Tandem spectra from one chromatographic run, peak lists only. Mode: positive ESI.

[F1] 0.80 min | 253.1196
{"mz": [97.065,115.043,139.029,139.052,165.102,176.043,177.061,182.043,205.981,217.129,217.908,218.155,235.108,235.133,251.138,253.119],
 "intensity": [13,11,16,10,9,13,15,16,13,10,17,14,14,11,13,100]}

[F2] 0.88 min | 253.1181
{"mz": [120.085,127.073,136.077,137.054,138.030,139.059,146.054,149.059,162.092,163.079,175.117,177.168,181.051,189.108,191.120,192.116,193.082,207.101,209.034,210.081,227.027,229.056,235.105,235.204,236.102,236.136,239.095,253.118],
 "intensity": [17,29,18,20,23,27,23,21,20,25,23,17,14,16,16,23,26,21,17,12,17,18,18,11,17,12,14,100]}

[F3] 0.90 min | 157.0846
{"mz": [95.047,113.059,139.024,150.959,157.086],
 "intensity": [10,17,11,16,100]}

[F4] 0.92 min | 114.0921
{"mz": [113.065,113.090,113.962,114.091],
 "intensity": [13,13,14,100]}

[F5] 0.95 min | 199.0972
{"mz": [95.055,99.050,113.065,124.049,139.078,156.076,157.010,163.076,171.102,176.072,181.087,181.152,183.044,183.053,183.098],
 "intensity": [93,69,40,62,26,40,36,64,48,45,55,100,50,45,64]}

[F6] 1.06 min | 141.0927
{"mz": [81.072,97.069,98.098,109.028,115.081,123.046,141.090],
 "intensity": [12,37,19,24,24,12,100]}

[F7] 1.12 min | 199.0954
{"mz": [123.038,129.081,135.086,139.078,153.058,164.075,165.089,174.982,181.088,182.067,182.092,183.105,183.136,184.069,199.094],
 "intensity": [24,15,23,16,22,29,16,15,24,21,11,28,27,23,100]}

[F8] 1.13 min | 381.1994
{"mz": [101.061,118.066,141.105,152.056,153.050,159.068,159.090,177.114,182.094,183.101,187.972,188.071,198.062,199.058,199.096,205.096,206.100,206.173,221.082,224.098,251.100,251.109,251.121,252.073,253.080,285.079,351.073,364.300],
 "intensity": [12,14,16,16,11,15,17,15,14,15,15,100,12,12,15,27,15,14,12,16,19,17,32,18,17,20,13,18]}

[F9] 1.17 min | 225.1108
{"mz": [83.049,85.030,100.074,121.075,125.101,127.102,149.136,154.104,159.971,167.063,167.109,167.150,176.072,179.118,182.985,189.077,206.076,207.063,207.086,207.186,208.113,208.148,209.081,209.151,211.103,223.190,225.109],
 "intensity": [17,45,30,20,36,27,29,25,24,19,20,28,46,24,23,29,51,53,40,33,17,30,25,27,39,29,100]}

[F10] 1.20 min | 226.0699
{"mz": [83.051,86.100,105.032,123.084,125.067,127.075,135.082,147.083,149.058,150.098,151.113,166.090,167.063,167.088,169.048,172.088,175.072,179.022,181.037,183.071,191.175,203.091,209.126,209.156,210.077,211.097,226.069],
 "intensity": [12,25,17,14,15,16,14,16,35,23,14,15,10,15,15,22,10,17,15,20,15,11,13,32,13,10,100]}

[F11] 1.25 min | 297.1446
{"mz": [112.089,124.034,139.047,140.057,156.076,163.069,167.073,181.037,183.063,183.099,184.108,185.084,191.060,191.080,231.101,236.078,261.152,279.162,281.026,297.145],
 "intensity": [18,15,14,16,10,17,21,14,15,34,18,20,15,19,16,10,12,13,13,100]}

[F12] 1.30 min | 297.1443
{"mz": [93.046,95.049,114.087,136.075,139.040,139.066,150.076,165.092,179.086,182.885,183.006,183.062,183.100,184.105,184.150,185.103,187.086,195.136,196.172,235.069,235.114,238.181,262.734,262.996,277.139,279.175,295.134,297.146],
 "intensity": [10,8,16,13,5,9,11,10,9,8,9,8,100,14,3,10,12,10,9,6,16,6,7,7,8,8,9,36]}

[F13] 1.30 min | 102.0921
{"mz": [101.099,101.982,102.063,102.091],
 "intensity": [20,21,22,100]}

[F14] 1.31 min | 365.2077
{"mz": [117.087,118.074,132.130,159.072,159.092,167.083,170.051,183.102,188.034,188.071,189.073,205.097,206.100,206.193,207.077,207.109,228.089,229.093,251.106,251.130,253.111,269.113,299.056,299.152,301.022,306.185,347.051,363.213],
 "intensity": [10,8,9,12,11,8,9,13,10,100,24,82,18,12,10,11,10,9,8,11,9,9,9,8,11,9,10,13]}

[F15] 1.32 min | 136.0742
{"mz": [117.090,136.074],
 "intensity": [20,100]}

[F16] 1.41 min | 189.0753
{"mz": [107.086,118.064,127.091,128.058,129.106,135.946,144.082,146.060,170.031,171.136,173.080,189.074],
 "intensity": [40,29,24,25,29,36,18,100,32,25,39,23]}

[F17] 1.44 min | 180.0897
{"mz": [93.067,111.067,124.050,125.098,127.053,138.091,152.039,162.086,163.099,171.087],
 "intensity": [62,77,100,62,83,92,95,52,40,90]}

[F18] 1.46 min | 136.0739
{"mz": [89.061,136.072],
 "intensity": [12,100]}

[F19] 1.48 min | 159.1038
{"mz": [97.067,113.095,113.967,123.060,123.115,130.966,140.111,141.090,141.946,143.037],
 "intensity": [39,38,12,15,20,20,14,100,11,15]}

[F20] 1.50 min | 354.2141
{"mz": [80.952,102.062,108.042,114.094,136.121,139.111,156.074,178.142,181.096,183.097,183.102,194.099,195.097,199.148,222.167,224.086,225.116,229.116,235.078,239.009,239.132,241.148,248.165,295.146,296.674,308.210,338.095,354.214],
 "intensity": [19,31,20,32,25,22,38,22,24,26,42,21,18,20,18,18,22,21,21,25,19,36,23,23,27,23,22,100]}

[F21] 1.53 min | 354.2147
{"mz": [101.062,110.069,142.064,151.036,156.137,178.069,181.082,183.100,193.068,199.139,220.159,221.168,224.092,225.148,234.153,239.088,245.062,248.133,248.175,250.160,295.084,308.198,309.217,325.115,337.142,352.215,352.249,354.214],
 "intensity": [23,35,25,25,18,16,32,22,13,28,16,29,26,17,23,19,24,21,21,8,21,16,30,20,17,11,21,100]}

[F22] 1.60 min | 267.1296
{"mz": [137.103,140.099,147.115,152.164,153.094,159.121,169.089,173.046,209.094,225.124,227.038,232.146,233.109,238.910,239.153,248.105,249.084,249.125,250.041,250.179,252.152,258.311,267.130],
 "intensity": [19,13,19,4,12,15,17,12,18,14,10,16,19,15,16,17,15,21,12,18,12,15,100]}

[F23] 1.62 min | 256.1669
{"mz": [86.070,115.079,127.066,134.100,179.111,184.997,195.108,196.133,196.232,197.136,197.958,199.086,221.073,222.164,237.073,237.198,238.067,239.124,239.147,240.167,256.166],
 "intensity": [16,17,18,7,19,13,14,100,9,23,3,15,17,19,20,15,15,14,24,13,48]}

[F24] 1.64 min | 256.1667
{"mz": [107.086,111.043,111.081,127.079,143.088,150.127,152.110,153.134,153.995,163.079,163.099,173.135,177.069,179.083,184.091,194.077,195.088,196.132,197.135,203.139,232.146,237.189,238.937,239.070,239.144,239.233,241.085,256.165],
 "intensity": [20,18,11,9,18,19,23,17,13,13,18,14,15,21,9,9,12,100,15,14,21,17,19,16,40,14,11,14]}

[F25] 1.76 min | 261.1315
{"mz": [116.967,125.060,125.094,127.057,132.101,132.165,144.106,149.097,151.088,167.068,172.059,183.090,191.147,201.176,207.138,209.119,209.137,215.135,217.117,220.082,224.157,227.107,227.162,242.088,242.143,243.136,244.115,261.130],
 "intensity": [12,12,20,15,13,20,12,16,14,13,13,14,12,13,15,12,17,12,14,14,11,21,11,11,18,11,11,100]}

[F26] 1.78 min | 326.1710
{"mz": [86.117,110.065,111.035,124.087,129.083,149.075,152.104,156.080,160.082,166.101,167.107,171.032,189.129,191.153,197.096,209.080,213.107,224.134,238.157,249.170,251.164,263.280,264.186,265.145,267.133,276.179,297.062,326.171],
 "intensity": [30,21,21,28,22,18,22,38,20,22,25,26,27,24,25,19,19,26,19,22,22,27,21,24,31,25,21,100]}

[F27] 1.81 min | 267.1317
{"mz": [83.087,95.080,137.103,139.080,139.120,149.097,165.056,167.106,181.083,186.050,192.118,192.828,194.074,227.206,231.140,249.113,251.085,263.769,264.289,267.133],
 "intensity": [20,8,15,22,18,13,21,15,19,12,8,14,22,18,18,14,18,12,8,100]}

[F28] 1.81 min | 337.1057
{"mz": [100.048,127.039,141.091,159.113,165.048,165.074,181.091,187.113,191.115,200.127,208.976,211.077,219.106,221.171,222.084,223.105,225.108,229.104,237.054,257.110,266.154,279.146,289.054,310.845,318.145,320.144,327.112,335.173],
 "intensity": [46,59,74,87,59,82,64,69,100,51,64,46,56,46,62,67,95,69,54,64,51,64,62,64,49,56,67,54]}

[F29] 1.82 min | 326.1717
{"mz": [95.062,96.057,110.069,112.093,114.094,125.061,128.073,131.066,135.052,137.063,156.073,165.105,194.089,194.138,199.047,207.151,208.162,238.193,240.115,254.056,264.060,269.103,283.196,300.032,302.992,307.096,308.121,326.170],
 "intensity": [10,12,9,9,11,10,11,11,12,11,10,9,10,11,9,10,9,16,9,11,14,10,12,9,13,9,13,100]}

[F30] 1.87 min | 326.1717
{"mz": [83.058,84.962,95.066,99.083,101.061,110.071,124.087,152.093,155.060,156.078,165.106,166.078,178.152,179.057,179.124,181.053,181.171,182.089,196.083,207.152,213.081,213.122,223.095,246.153,261.159,265.158,282.180,326.173],
 "intensity": [12,12,15,13,12,16,15,21,16,13,11,11,15,13,13,11,12,12,17,13,13,14,13,13,12,13,19,100]}

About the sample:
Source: Homo sapiens
Instrument: maXis
Method: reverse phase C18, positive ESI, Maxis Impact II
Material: skin swab, lower back
Time: Week 11
Clinical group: healthy
Study: Lululemon clothes study
Repository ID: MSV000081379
